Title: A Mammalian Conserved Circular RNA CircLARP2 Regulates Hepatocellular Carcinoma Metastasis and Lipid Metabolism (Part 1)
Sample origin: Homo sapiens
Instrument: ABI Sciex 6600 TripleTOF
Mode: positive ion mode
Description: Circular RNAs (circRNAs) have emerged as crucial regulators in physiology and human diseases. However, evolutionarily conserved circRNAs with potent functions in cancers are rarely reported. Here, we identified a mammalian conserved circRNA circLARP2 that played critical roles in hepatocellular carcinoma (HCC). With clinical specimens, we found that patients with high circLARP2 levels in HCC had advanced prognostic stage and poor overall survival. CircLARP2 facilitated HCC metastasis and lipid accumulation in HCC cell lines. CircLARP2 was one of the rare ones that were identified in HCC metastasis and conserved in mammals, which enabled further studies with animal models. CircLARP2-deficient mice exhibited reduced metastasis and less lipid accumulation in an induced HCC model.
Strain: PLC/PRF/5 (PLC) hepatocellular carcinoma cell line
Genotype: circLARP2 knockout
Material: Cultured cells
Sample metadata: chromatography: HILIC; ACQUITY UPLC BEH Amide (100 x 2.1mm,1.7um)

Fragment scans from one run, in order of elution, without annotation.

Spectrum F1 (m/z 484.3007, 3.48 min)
strong (>30%): 104.1013 184.0664 184.0836 80.9443 250.8049 308.7551 310.7484 466.2985

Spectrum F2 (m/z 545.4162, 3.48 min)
strong (>30%): 137.0460 409.1094 409.1322 545.4152
medium (5-30%): 95.0851 277.0876 391.1072 395.1193 482.2141

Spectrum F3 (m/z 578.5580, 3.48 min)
strong (>30%): 81.0657 83.0809 240.2323 71.0869 95.0810 110.1025 123.1140 265.2567 532.1855 57.0696 69.0660 80.9494 81.0720 82.0709 86.1090 96.0866 109.0919 111.1163 112.8905 122.1026 135.1150 136.1198 137.1315 138.1322 149.1291 184.0683 184.0836 237.2230

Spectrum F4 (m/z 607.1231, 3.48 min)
strong (>30%): 431.0950 431.1212
medium (5-30%): 285.0455 286.0452 336.0418 339.0443 339.0624 342.0524 391.0572 177.0408 179.0339 286.0642 287.0466 338.0463 339.0210 340.0360 340.0568 341.0474 391.0378 395.0495 448.0555 472.5367 497.0581 552.0447 578.5137 590.2979 607.1214

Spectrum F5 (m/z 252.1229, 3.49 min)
strong (>30%): 60.0840 193.0168 135.0660 166.9973 145.0797 148.9884
medium (5-30%): 95.0508 119.0429 123.0360 123.0423 147.0429 188.1149 206.1028 208.0542

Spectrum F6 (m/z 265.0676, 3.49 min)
strong (>30%): 136.0607
medium (5-30%): 82.0250 68.0502 82.0632 112.0426 112.0485 114.0356 114.0566 119.0321 120.0769 159.0815 177.0576 229.0848
weak (<5%): 56.0477 76.0189 85.0055 88.0181 102.0427 114.0416 117.0748 131.0671 146.0121 148.0585 159.0957 160.0845 162.0193 177.0651 178.0631

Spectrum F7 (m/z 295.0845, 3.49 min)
strong (>30%): 137.0476
weak (<5%): 119.0352 162.0605 174.1286

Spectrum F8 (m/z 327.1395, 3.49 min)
strong (>30%): 59.0612
medium (5-30%): 42.0343 98.9857 155.0907

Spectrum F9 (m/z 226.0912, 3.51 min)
strong (>30%): 122.9908
medium (5-30%): 60.0785 208.0785 78.9853 130.1004 149.0124 44.0476 58.0633 78.9766 86.0960 107.0453 120.0523 149.0004 167.0173

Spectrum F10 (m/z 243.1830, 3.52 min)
strong (>30%): 104.1071
weak (<5%): 60.0807

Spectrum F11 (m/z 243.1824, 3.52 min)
strong (>30%): 104.1071
weak (<5%): 60.0807

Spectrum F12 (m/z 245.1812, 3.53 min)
strong (>30%): 104.1071
weak (<5%): 60.0807

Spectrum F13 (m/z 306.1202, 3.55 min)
strong (>30%): 174.0767
medium (5-30%): 109.0977 110.0318 119.0352 137.0427 288.0499

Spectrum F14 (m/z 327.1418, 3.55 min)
strong (>30%): 59.0612
medium (5-30%): 137.0411
weak (<5%): 98.9801 42.0306 42.0370 60.0786 107.0511 163.0405 215.0316 264.0566

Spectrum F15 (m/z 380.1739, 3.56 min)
strong (>30%): 380.1770
weak (<5%): 137.0378 151.0624 179.0602 230.1324 246.0916

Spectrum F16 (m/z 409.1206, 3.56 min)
strong (>30%): 137.0394
medium (5-30%): 137.0625 306.0647 409.1209

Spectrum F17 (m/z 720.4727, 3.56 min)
strong (>30%): 720.4681 184.0703
medium (5-30%): 342.0421 104.1042 341.0344 370.7073 450.0447 535.4648 535.5071

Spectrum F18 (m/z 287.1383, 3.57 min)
strong (>30%): 241.0823 137.0394 198.0667 223.0799

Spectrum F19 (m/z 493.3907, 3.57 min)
strong (>30%): 86.0946 109.1036 135.1084 137.0476 155.1028 231.1695 235.1411 247.2435 263.1438 289.1406

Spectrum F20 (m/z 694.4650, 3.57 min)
strong (>30%): 694.4660 184.0701
medium (5-30%): 112.8890 185.0762 404.6760 509.3830 692.2755

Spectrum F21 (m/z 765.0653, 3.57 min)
strong (>30%): 711.0577 605.0385 712.0961

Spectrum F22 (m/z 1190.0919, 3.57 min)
strong (>30%): 870.0757 870.1172 872.0665 817.0654 819.0709 870.0634
medium (5-30%): 817.1176 868.0997 871.0999 872.0416 815.0382 815.1064 819.0187 819.0911 868.0666 868.1204 869.0564 869.0937 869.3547 870.0053 870.1669 872.1329 897.5509 923.0864 924.0729 925.0684 925.0983 1190.0746

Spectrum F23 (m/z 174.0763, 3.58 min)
strong (>30%): 86.0973 110.0627 128.0775
medium (5-30%): 120.0522 159.0513

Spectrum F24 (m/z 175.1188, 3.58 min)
strong (>30%): 70.0669 60.0556 130.0651
medium (5-30%): 72.0784 87.0950 93.0408 112.0901

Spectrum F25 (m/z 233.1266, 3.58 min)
strong (>30%): 130.0635 161.0780 162.0801 187.1140 79.0565 84.0739 96.0769 103.0516 113.0353 132.0793 133.0890 147.0598 161.0923 162.0926 170.1004 173.1064 187.1293 198.0608

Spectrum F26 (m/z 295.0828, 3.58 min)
strong (>30%): 137.0426
weak (<5%): 119.0367 162.0211 173.0583 174.0543 176.0623 231.0477

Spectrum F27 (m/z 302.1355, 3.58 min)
strong (>30%): 70.0633

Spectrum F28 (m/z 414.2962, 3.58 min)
strong (>30%): 414.2928 137.0443 211.1402 243.2078 311.2737

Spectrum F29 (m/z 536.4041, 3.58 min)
strong (>30%): 281.0429 104.1099 281.0618 415.0311 415.0568 137.0525 147.0735 280.1837 503.0944

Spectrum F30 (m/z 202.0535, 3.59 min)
strong (>30%): 84.0469

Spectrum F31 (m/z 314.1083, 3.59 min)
strong (>30%): 182.0624 137.0410 168.0485 140.0546 165.0363
medium (5-30%): 97.0283 136.0492 222.0987 248.0750

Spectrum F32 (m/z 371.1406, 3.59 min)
strong (>30%): 103.0573 137.0410
medium (5-30%): 137.0525 60.0491 60.0578 86.0308

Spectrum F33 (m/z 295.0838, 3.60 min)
strong (>30%): 137.0459
medium (5-30%): 110.0287
weak (<5%): 119.0351 138.0529

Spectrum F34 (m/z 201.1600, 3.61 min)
strong (>30%): 100.0721 83.0463
medium (5-30%): 72.0426 142.0824 60.0448 85.0262
weak (<5%): 55.0496 124.0027 142.0992

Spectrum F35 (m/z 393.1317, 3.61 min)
strong (>30%): 100.0201 179.0357 177.0369 179.0507 203.0417 203.0477
medium (5-30%): 71.0312 88.0668 90.0600 137.0509 157.0392 177.0575 232.0356

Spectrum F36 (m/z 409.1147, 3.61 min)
strong (>30%): 137.0459
medium (5-30%): 277.0711 409.1206 80.9443 110.0361 255.0599 277.0875

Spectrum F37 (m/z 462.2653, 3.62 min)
strong (>30%): 208.0764 341.0109 462.2622 73.0444 114.8819 126.0090 137.0410 147.0530 184.0663 209.1297 227.1236 295.2441 319.2251 319.2527 337.2483

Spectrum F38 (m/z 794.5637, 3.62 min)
strong (>30%): 560.5590

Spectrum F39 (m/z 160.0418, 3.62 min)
strong (>30%): 114.0370

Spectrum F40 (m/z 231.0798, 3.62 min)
strong (>30%): 70.0645 85.0081 100.0721

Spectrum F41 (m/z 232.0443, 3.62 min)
strong (>30%): 161.0816
medium (5-30%): 160.0737 133.0906 106.0820 146.0714
weak (<5%): 98.0998 100.0496 106.0705 119.0351 132.0745 146.0562 214.0970

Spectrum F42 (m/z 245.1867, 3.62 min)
strong (>30%): 86.0960

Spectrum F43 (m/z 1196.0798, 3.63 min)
strong (>30%): 874.0637 876.0673 823.0855 821.0549 875.0694 872.0665
medium (5-30%): 819.0790 819.1072 821.0911 823.0331 823.0976 927.0355 929.0518 825.0944 873.0544 873.0959 874.1634 875.0153 875.1234 877.0742 878.0274 878.0690 878.0982 901.5633 925.0728 927.0912 927.1168 929.1032

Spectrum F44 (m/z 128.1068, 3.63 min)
strong (>30%): 44.0504

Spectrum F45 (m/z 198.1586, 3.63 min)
strong (>30%): 74.9312 72.0844
medium (5-30%): 85.0742 106.0358

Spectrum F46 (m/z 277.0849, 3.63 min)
strong (>30%): 114.0326 142.0306 80.0504 88.0181 170.0272 174.0507

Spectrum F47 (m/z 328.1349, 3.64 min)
strong (>30%): 60.0568
medium (5-30%): 196.0901 43.0295

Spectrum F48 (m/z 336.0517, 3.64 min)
strong (>30%): 71.0371 88.0642
medium (5-30%): 60.0546 177.0408 218.0547

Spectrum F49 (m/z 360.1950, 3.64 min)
strong (>30%): 182.1478 240.1386 182.1592 182.1649
medium (5-30%): 86.0921 91.0563 165.1159 223.1178 256.0957 257.1649 268.1367 326.1391

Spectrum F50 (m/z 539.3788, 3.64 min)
strong (>30%): 539.3804 104.1042

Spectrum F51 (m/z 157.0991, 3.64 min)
strong (>30%): 43.0304 60.0535 69.0450 74.9312 82.0518 111.0719 113.0727
